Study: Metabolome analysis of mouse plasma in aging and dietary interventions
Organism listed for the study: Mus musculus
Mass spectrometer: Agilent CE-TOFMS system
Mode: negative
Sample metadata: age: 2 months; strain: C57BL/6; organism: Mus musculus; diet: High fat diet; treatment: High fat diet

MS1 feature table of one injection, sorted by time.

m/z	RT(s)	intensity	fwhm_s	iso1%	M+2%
119.777	1165	9.6e3	6	-	-
120.843	1165	2.8e3	10	-	-
194.988	1166	2.2e3	14	-	-
61.719	1166	1.5e3	4	-	-
121.483	1166	1.7e3	9	-	-
119.974	1168	6.4e3	5	-	-
60.940	1168	2.6e3	5	-	-
61.190	1168	2.4e3	4	-	-
120.268	1168	5.3e3	7	-	-
682.029	1168	1.7e3	13	-	-
121.715	1168	1.6e3	5	-	-
118.679	1169	1.8e3	4	-	-
92.133	1170	1.1e4	19	-	-
92.162	1170	5.4e3	3	-	-
92.313	1170	3.1e3	6	-	-
134.044	1170	2.6e3	11	-	-
124.036	1170	2.0e3	10	-	-
118.578	1170	1.9e3	9	-	-
121.463	1170	1.9e3	6	-	-
94.991	1170	1.5e3	37	-	-
60.885	1170	2.6e3	6	-	-
121.317	1170	2.1e3	5	-	-
77.022	1170	1.6e3	15	-	-
118.882	1171	1.6e3	4	-	-
61.755	1171	1.5e3	4	-	-
120.408	1172	4.4e3	3	-	-
60.564	1172	3.6e3	4	-	-
61.217	1172	2.4e3	9	-	-
121.201	1172	2.3e3	7	-	-
121.483	1172	1.8e3	6	-	-
118.843	1172	1.7e3	4	-	-
60.428	1173	4.5e3	9	-	-
152.063	1173	1.6e3	6	-	-
124.040	1174	1.7e3	7	-	-
60.546	1174	3.9e3	6	-	-
92.369	1174	2.8e3	7	-	-
120.817	1174	2.8e3	6	-	-
62.066	1174	1.4e3	11	-	-
120.173	1176	7.3e3	4	-	-
119.988	1176	6.7e3	5	-	-
60.528	1176	3.9e3	6	-	-
60.917	1176	2.6e3	5	-	-
286.059	1176	2.1e3	5	-	-
144.996	1176	1.9e3	10	-	-
119.682	1176	1.1e4	5	-	-
60.166	1176	7.0e3	15	-	-
92.314	1176	3.3e3	5	-	-
75.980	1176	2.4e3	194	-	-
118.438	1176	1.9e3	5	-	-
106.021	1176	1.8e3	23	-	-
58.860	1178	4.1e3	4	-	-
60.863	1178	2.7e3	5	-	-
118.331	1179	2.0e3	5	-	-
94.018	1180	4.2e3	12	-	-
120.997	1180	2.4e3	5	-	-
124.035	1180	1.8e3	13	-	-
92.133	1181	9.6e3	5	-	-
60.242	1181	6.2e3	4	-	-
60.166	1182	6.8e3	6	-	-
120.485	1182	4.1e3	5	-	-
92.246	1182	3.8e3	7	-	-
60.958	1182	2.6e3	6	-	-
61.162	1182	2.5e3	5	-	-
118.964	1182	1.8e3	5	-	-
60.717	1183	3.0e3	5	-	-
62.031	1183	2.4e3	8	-	-
118.147	1184	1.9e3	4	-	-
59.931	1185	7.8e3	8	-	-
92.549	1185	1.7e3	4	-	-
94.992	1185	1.6e3	4	-	-
92.425	1186	2.3e3	5	-	-
61.582	1186	1.7e3	6	-	-
144.996	1186	1.6e3	5	-	-
58.529	1186	2.9e3	9	-	-
60.148	1187	7.3e3	7	-	-
194.984	1187	2.2e3	15	-	-
118.933	1187	1.8e3	9	-	-
60.112	1188	8.8e3	5	-	-
119.924	1188	6.8e3	5	-	-
120.626	1188	3.5e3	5	-	-
121.181	1188	2.5e3	12	-	-
120.919	1188	2.5e3	7	-	-
150.048	1188	1.4e3	25	-	-
92.147	1189	9.7e3	7	-	-
60.736	1189	3.1e3	8	-	-
61.664	1189	1.6e3	7	-	-
144.991	1190	1.8e3	19	-	-
120.964	1190	2.5e3	8	-	-
118.046	1190	1.8e3	7	-	-
118.926	1190	1.8e3	5	-	-
92.218	1191	4.0e3	6	-	-
61.263	1191	2.2e3	6	-	-
152.064	1191	1.5e3	7	-	-
77.022	1191	1.5e3	7	-	-
120.210	1192	6.1e3	5	-	-
134.043	1192	2.7e3	26	-	-
118.805	1192	1.6e3	8	-	-
58.918	1192	4.1e3	14	-	-
58.829	1193	4.1e3	5	-	-
58.695	1193	4.1e3	3	-	-
60.509	1194	3.8e3	4	-	-
120.689	1194	3.1e3	6	-	-
121.361	1194	2.0e3	4	-	-
194.983	1194	1.9e3	4	-	-
121.143	1196	2.7e3	4	-	-
120.446	1196	4.2e3	5	-	-
61.226	1196	2.4e3	5	-	-
61.774	1196	1.4e3	5	-	-
60.202	1197	6.4e3	5	-	-
60.274	1197	5.8e3	5	-	-
61.185	1198	2.4e3	5	-	-
60.116	1198	9.0e3	8	-	-
120.408	1198	4.6e3	3	-	-
61.792	1198	1.4e3	4	-	-
60.931	1199	2.5e3	6	-	-
61.522	1199	1.7e3	7	-	-
60.184	1200	6.8e3	6	-	-
58.553	1200	3.2e3	8	-	-
118.179	1200	2.0e3	7	-	-
121.804	1200	1.5e3	7	-	-
92.694	1200	1.4e3	5	-	-
92.314	1201	2.9e3	7	-	-
59.891	1204	8.3e3	7	-	-
77.023	1204	1.5e3	9	-	-
120.173	1204	7.4e3	8	-	-
134.047	1204	2.3e3	7	-	-
250.092	1204	1.4e3	17	-	-
119.771	1205	9.2e3	6	-	-
92.425	1205	2.4e3	5	-	-
61.090	1206	3.3e3	25	-	-
61.222	1206	2.2e3	3	-	-
118.016	1206	1.9e3	5	-	-
121.573	1206	1.6e3	9	-	-
92.660	1206	1.5e3	6	-	-
121.137	1206	2.8e3	12	-	-
120.319	1207	5.1e3	6	-	-
119.975	1208	6.4e3	5	-	-
120.625	1208	3.4e3	5	-	-
61.190	1208	2.3e3	6	-	-
60.464	1208	4.3e3	5	-	-
58.589	1209	3.3e3	11	-	-
61.719	1209	1.5e3	3	-	-
60.220	1210	6.2e3	6	-	-
92.291	1210	3.3e3	4	-	-
96.973	1210	1.8e3	33	-	-
61.463	1210	1.8e3	9	-	-
150.043	1210	1.4e3	27	-	-
92.133	1210	1.0e4	7	10	-
120.357	1210	4.9e3	4	-	-
194.984	1210	1.9e3	7	-	-
117.991	1210	1.8e3	6	-	-
60.184	1211	6.5e3	5	-	-
118.527	1212	1.8e3	5	-	-
61.263	1212	2.2e3	7	-	-
121.695	1212	1.6e3	4	-	-
106.021	1214	2.2e3	8	-	-
92.649	1215	1.4e3	7	-	-
682.023	1215	1.9e3	83	-	-
118.819	1215	1.6e3	10	-	-
121.727	1215	1.5e3	8	-	-
92.581	1216	1.5e3	5	-	-
120.702	1217	3.1e3	5	-	-
59.761	1217	1.1e4	6	-	-
60.374	1217	4.7e3	6	-	-
118.249	1217	2.0e3	4	-	-
61.372	1217	2.0e3	7	-	-
123.989	1218	2.0e3	9	-	-
59.778	1219	1.1e4	5	-	-
92.347	1219	2.8e3	5	-	-
194.989	1219	2.1e3	10	-	-
60.166	1220	6.7e3	17	-	-
120.242	1220	5.8e3	7	-	-
144.996	1220	2.0e3	29	-	-
118.098	1220	1.9e3	7	-	-
92.408	1221	2.4e3	6	-	-
124.035	1221	1.8e3	5	-	-
59.841	1221	9.4e3	6	-	-
59.914	1221	8.2e3	5	-	-
58.762	1221	4.1e3	5	-	-
134.044	1221	2.8e3	27	-	-
119.930	1222	7.3e3	7	-	-
58.941	1222	4.6e3	9	-	-
120.485	1222	4.1e3	5	-	-
120.530	1222	3.8e3	7	-	-
121.611	1222	1.6e3	9	-	-
60.346	1223	5.1e3	7	-	-
58.918	1223	3.9e3	5	-	-
120.728	1223	3.1e3	5	-	-
60.917	1223	2.5e3	4	-	-
92.694	1223	1.4e3	5	-	-
61.892	1223	1.4e3	5	-	-
92.218	1224	4.5e3	6	-	-
61.144	1224	2.5e3	7	-	-
123.993	1225	1.7e3	5	-	-
92.671	1225	1.5e3	8	-	-
60.328	1225	5.2e3	7	-	-
61.117	1225	3.0e3	8	-	-
120.984	1225	2.4e3	7	-	-
62.057	1225	1.5e3	4	-	-
60.473	1226	4.0e3	7	-	-
